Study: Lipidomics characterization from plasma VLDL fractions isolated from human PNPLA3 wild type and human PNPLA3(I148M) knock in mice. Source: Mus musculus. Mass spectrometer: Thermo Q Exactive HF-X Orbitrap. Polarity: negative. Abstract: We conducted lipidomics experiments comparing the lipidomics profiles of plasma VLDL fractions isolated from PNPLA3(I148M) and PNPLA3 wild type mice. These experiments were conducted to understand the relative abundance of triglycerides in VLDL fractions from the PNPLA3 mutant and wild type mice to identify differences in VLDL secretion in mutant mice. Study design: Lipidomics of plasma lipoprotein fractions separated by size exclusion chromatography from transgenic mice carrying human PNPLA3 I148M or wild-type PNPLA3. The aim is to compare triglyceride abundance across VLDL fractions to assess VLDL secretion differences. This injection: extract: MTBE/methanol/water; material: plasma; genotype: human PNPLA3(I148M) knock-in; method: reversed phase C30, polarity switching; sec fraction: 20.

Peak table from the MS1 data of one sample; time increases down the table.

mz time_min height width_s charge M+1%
249.023 22.51 1.0e5 9 - -
202.918 22.51 7.4e4 6 - -
329.158 22.52 1.1e5 6 - -
756.945 22.52 9.7e4 7 - -
440.419 22.52 7.6e4 5 - -
597.546 22.54 1.6e5 117 - -
482.467 22.54 9.2e4 10 - -
606.849 22.54 7.8e4 15 - -
224.937 22.55 1.6e5 31 - -
570.891 22.55 8.5e4 12 - -
719.587 22.55 8.4e4 26 - -
385.135 22.57 8.5e4 9 - -
572.887 22.58 7.7e4 4 - -
797.604 22.60 2.0e5 60 - -
737.581 22.60 8.4e4 12 - -
219.098 22.60 6.5e4 15 - -
544.967 22.61 1.0e5 21 - -
508.894 22.61 7.5e4 8 - -
618.868 22.61 6.8e4 7 - -
262.124 22.63 7.0e4 6 - -
315.082 22.64 1.1e5 35 - -
835.812 22.64 9.2e4 13 - -
362.876 22.64 9.0e4 24 - -
229.108 22.65 8.1e4 15 - -
257.940 22.67 1.2e5 16 - -
230.041 22.67 9.6e4 19 - -
588.836 22.67 7.6e4 7 - -
236.106 22.68 1.0e5 49 - -
594.964 22.68 9.7e4 9 - -
486.423 22.70 1.1e5 18 - -
486.952 22.70 9.9e4 16 - -
529.472 22.71 1.1e5 39 - -
269.140 22.71 1.1e5 22 - -
585.535 22.71 1.0e5 16 - -
357.153 22.73 2.1e5 26 - -
772.959 22.73 1.9e5 7 - -
300.976 22.73 1.1e5 42 - -
342.054 22.73 1.1e5 8 - -
250.160 22.73 9.6e4 20 - -
485.162 22.73 7.9e4 9 - -
709.647 22.74 1.9e5 15 - -
762.603 22.74 1.7e5 15 - -
455.411 22.74 1.6e5 91 - -
213.099 22.74 1.5e5 13 - -
710.650 22.74 1.5e5 37 - -
607.605 22.74 1.4e5 13 - -
246.121 22.74 1.4e5 26 - -
852.964 22.74 1.4e5 27 - -
267.010 22.74 1.3e5 23 - -
623.600 22.74 1.3e5 24 - -
315.143 22.74 1.2e5 13 - -
567.537 22.74 1.2e5 22 - -
608.608 22.74 1.0e5 9 - -
460.892 22.74 7.7e4 4 - -
428.102 22.76 2.1e5 9 - -
656.886 22.76 2.0e5 12 - -
483.443 22.76 1.9e5 50 - -
224.932 22.76 1.8e5 6 - -
468.451 22.76 1.7e5 11 - -
325.185 22.76 1.6e5 24 - -
595.568 22.76 1.6e5 9 - -
511.474 22.76 1.5e5 26 - -
244.107 22.76 1.5e5 37 - -
341.108 22.76 1.4e5 10 - -
383.353 22.76 1.4e5 14 - -
707.694 22.76 1.3e5 11 - -
278.111 22.76 1.3e5 33 - -
458.895 22.76 1.2e5 27 - -
435.894 22.76 1.2e5 18 - -
606.951 22.76 1.0e5 10 - -
303.132 22.76 9.7e4 12 - -
525.471 22.76 9.1e4 14 - -
208.072 22.76 8.4e4 7 - -
310.931 22.77 2.1e5 7 - -
308.916 22.77 2.1e5 7 - -
378.919 22.77 2.1e5 8 - -
292.090 22.77 2.0e5 9 - -
679.662 22.77 2.0e5 6 - -
455.152 22.77 2.0e5 9 - -
334.998 22.77 1.9e5 6 - -
414.125 22.77 1.8e5 9 - -
396.892 22.77 1.8e5 8 - -
421.943 22.77 1.8e5 9 - -
535.935 22.77 1.7e5 11 - -
208.049 22.77 1.6e5 8 - -
362.941 22.77 1.4e5 5 - -
507.877 22.77 1.4e5 3 - -
402.885 22.77 1.4e5 4 - -
376.904 22.77 1.4e5 7 - -
386.130 22.77 1.4e5 24 - -
536.885 22.77 1.4e5 7 - -
735.724 22.77 1.1e5 22 - -
457.920 22.77 1.1e5 5 - -
317.966 22.77 1.1e5 19 - -
279.121 22.77 1.1e5 11 - -
559.441 22.77 1.0e5 6 - -
400.910 22.77 1.0e5 10 - -
264.095 22.77 9.9e4 9 - -
403.158 22.77 9.5e4 12 - -
325.034 22.77 8.7e4 10 - -
294.953 22.79 1.9e5 4 - -
446.906 22.79 1.9e5 6 - -
301.115 22.79 1.9e5 21 - -
401.926 22.79 1.9e5 7 - -
565.557 22.79 1.9e5 12 1 49
253.089 22.79 1.8e5 6 - -
551.542 22.79 1.7e5 16 - -
367.907 22.79 1.7e5 13 - -
677.683 22.79 1.7e5 9 - -
691.698 22.79 1.7e5 14 - -
371.902 22.79 1.6e5 11 - -
314.109 22.79 1.6e5 12 - -
470.973 22.79 1.6e5 7 - -
664.671 22.79 1.5e5 4 - -
323.910 22.79 1.4e5 3 - -
273.121 22.79 1.4e5 26 - -
301.077 22.79 1.4e5 8 - -
705.714 22.79 1.4e5 19 - -
400.109 22.79 1.3e5 13 - -
542.855 22.79 1.2e5 11 - -
727.600 22.79 1.1e5 7 - -
240.929 22.79 1.1e5 3 - -
646.858 22.79 9.6e4 10 - -
414.985 22.79 9.3e4 9 - -
719.587 22.79 8.9e4 14 - -
274.977 22.79 8.9e4 7 - -
301.527 22.79 8.6e4 27 - -
323.036 22.79 8.0e4 12 - -
387.164 22.79 7.9e4 9 - -
300.132 22.79 7.5e4 6 - -
413.090 22.80 2.1e5 10 - -
443.151 22.80 2.0e5 10 - -
469.914 22.80 1.8e5 7 - -
343.926 22.80 1.8e5 8 - -
578.869 22.80 1.7e5 10 - -
651.631 22.80 1.7e5 9 - -
539.505 22.80 1.5e5 19 - -
371.169 22.80 1.4e5 8 - -
524.513 22.80 1.4e5 8 - -
296.891 22.80 1.3e5 8 - -
439.889 22.80 1.2e5 21 - -
385.135 22.80 1.2e5 9 - -
286.116 22.80 1.2e5 12 - -
468.897 22.80 1.2e5 9 - -
538.960 22.80 1.1e5 5 - -
375.152 22.80 1.1e5 11 - -
426.404 22.80 1.1e5 11 - -
514.894 22.80 1.1e5 7 - -
280.931 22.80 9.7e4 7 - -
202.929 22.80 6.6e4 6 - -
300.082 22.81 2.0e5 11 - -
311.169 22.81 1.7e5 71 - -
218.078 22.81 1.5e5 18 - -
293.103 22.81 1.1e5 6 - -
239.073 22.81 1.0e5 12 - -
444.892 22.81 9.4e4 6 - -
386.940 22.81 8.5e4 9 - -
224.936 22.83 1.8e5 20 - -
713.621 22.83 1.5e5 49 - -
249.150 22.83 1.3e5 64 - -
482.466 22.83 1.3e5 55 - -
221.154 22.83 1.0e5 34 - -
854.961 22.83 9.7e4 16 - -
427.106 22.83 7.4e4 8 - -
249.214 22.85 9.9e4 13 - -
294.179 22.86 1.7e5 18 - -
471.405 22.86 1.7e5 41 - -
248.829 22.86 1.2e5 97 - -
243.117 22.86 9.9e4 12 - -
569.514 22.87 2.0e5 81 - -
737.582 22.87 1.1e5 16 - -
919.906 22.87 1.1e5 3 - -
557.504 22.87 8.0e4 9 - -
457.389 22.89 2.0e5 16 - -
514.455 22.89 1.5e5 106 - -
506.873 22.89 9.1e4 12 - -
486.424 22.90 1.2e5 17 - -
864.849 22.90 6.1e4 6 - -
229.916 22.92 7.2e4 8 - -
763.606 22.92 6.1e4 9 - -
269.140 22.93 9.8e4 10 - -
570.889 22.93 7.8e4 5 - -
231.049 22.95 8.1e4 20 - -
584.906 22.95 7.0e4 7 - -
346.872 22.96 1.9e5 11 - -
556.871 22.96 1.3e5 9 - -
257.939 22.96 1.2e5 39 - -
243.060 22.96 1.2e5 36 - -
793.630 22.96 9.8e4 12 - -
204.970 22.98 7.7e4 7 - -
707.693 22.99 9.0e4 13 - -
595.568 22.99 7.1e4 6 - -
714.623 22.99 5.8e4 6 - -
200.919 23.01 8.9e4 15 - -
724.690 23.02 1.5e5 24 - -
679.661 23.04 9.0e4 7 - -
780.753 23.04 8.7e4 8 - -
506.872 23.04 7.9e4 8 - -
807.780 23.05 1.5e5 63 - -
276.104 23.05 1.3e5 12 - -
